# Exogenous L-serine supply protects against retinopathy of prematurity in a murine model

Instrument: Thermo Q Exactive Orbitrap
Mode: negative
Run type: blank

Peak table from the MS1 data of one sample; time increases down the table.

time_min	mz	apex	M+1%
16.50	94.9958	4.9e4	-
16.54	166.9824	2.5e5	-
16.56	194.9386	1.1e5	-
16.63	94.9959	4.7e4	-
16.68	234.9127	4.6e5	-
16.68	252.9232	4.2e5	-
16.68	312.8901	1.3e5	-
16.68	330.9006	8.5e4	-
16.72	298.8286	6.6e4	-
16.75	317.8676	9.6e4	-
16.75	123.9007	7.3e4	-
16.77	238.8906	2.1e7	0
16.77	316.8681	2.2e6	-
16.77	158.9240	8.2e5	-
16.77	311.1678	8.1e5	17
16.77	260.8727	7.4e5	-
16.77	394.8454	6.3e5	8
16.77	298.8575	5.8e5	-
16.77	297.1520	3.2e5	18
16.77	376.8348	3.2e5	9
16.77	118.9409	2.4e5	2
16.77	478.7898	2.4e5	-
16.77	276.8466	1.8e5	-
16.77	174.9362	1.7e5	-
16.77	326.1867	1.2e5	-
16.77	500.7721	9.3e4	-
16.77	472.8230	7.2e4	19
16.77	318.8651	5.9e4	-
16.77	426.9411	4.8e4	-
16.79	339.1989	5.4e5	19
16.84	96.9588	8.8e5	-
16.86	325.1833	7.5e5	-
16.86	191.0185	4.0e5	-
16.86	135.9438	1.5e5	-
16.86	282.8546	1.2e5	-
16.86	254.9124	4.9e4	-
16.88	271.8637	4.5e4	-
16.90	137.9393	5.8e4	-
16.92	174.9457	8.5e5	-
16.92	312.8901	1.2e5	-
16.92	126.9037	8.4e4	-
16.92	336.8975	6.7e4	-
16.95	234.9127	3.9e5	-
16.95	252.9233	3.6e5	-
16.97	330.9007	7.3e4	19
17.31	96.9683	1.2e5	-
17.43	94.9624	4.9e4	-
17.75	107.0350	2.5e5	-
17.75	145.0506	5.8e4	7
17.84	94.9964	4.6e4	-
17.86	94.9627	5.0e4	-
18.00	78.9578	8.1e4	-
18.11	94.9623	5.0e4	-
18.18	94.9958	5.3e4	-
18.21	329.0293	6.4e4	18
18.25	94.9629	4.8e4	-
18.37	94.9959	5.4e4	-
18.57	156.9429	8.7e4	-
18.62	94.9624	5.3e4	-
18.64	174.9534	2.0e5	-
18.94	318.8570	7.0e4	-
19.12	78.9578	6.4e4	-
19.17	94.9962	5.2e4	-
19.17	94.9629	5.1e4	-
19.19	292.8905	1.6e5	-
19.31	194.9386	1.3e5	-
19.40	234.9203	5.7e4	-
19.44	78.9578	6.7e4	-
19.47	238.8906	1.1e5	-
19.54	221.0295	5.0e4	-
19.54	78.9656	4.6e4	-
19.60	94.9628	4.9e4	-
19.65	166.9824	3.2e5	-
19.70	94.9624	5.6e4	-
19.74	94.9956	4.6e4	-
19.77	172.9565	3.3e6	0
19.77	154.9460	1.7e6	-
19.77	310.9011	1.1e5	-
19.77	120.0152	6.0e4	-
19.79	196.9930	4.0e5	3
19.79	173.9562	3.1e5	-
19.79	256.9600	5.6e4	-
19.81	94.9628	5.2e4	-
19.90	232.9236	5.9e5	-
19.90	233.9231	8.2e4	-
19.95	94.9960	5.4e4	-
20.13	134.9718	5.2e4	-
20.15	94.9962	5.7e4	-
20.20	76.9688	1.0e6	-
20.20	155.9456	1.5e5	-
20.27	94.9623	5.4e4	-
20.29	94.9957	5.1e4	-
20.52	131.0812	6.7e4	-
20.66	94.9628	5.1e4	-
20.68	109.0394	1.0e5	-
20.68	83.0238	1.0e5	-
20.71	131.0349	5.6e4	-
20.71	145.0506	5.4e4	-
20.71	94.9962	5.1e4	-
20.71	91.0289	4.6e4	-
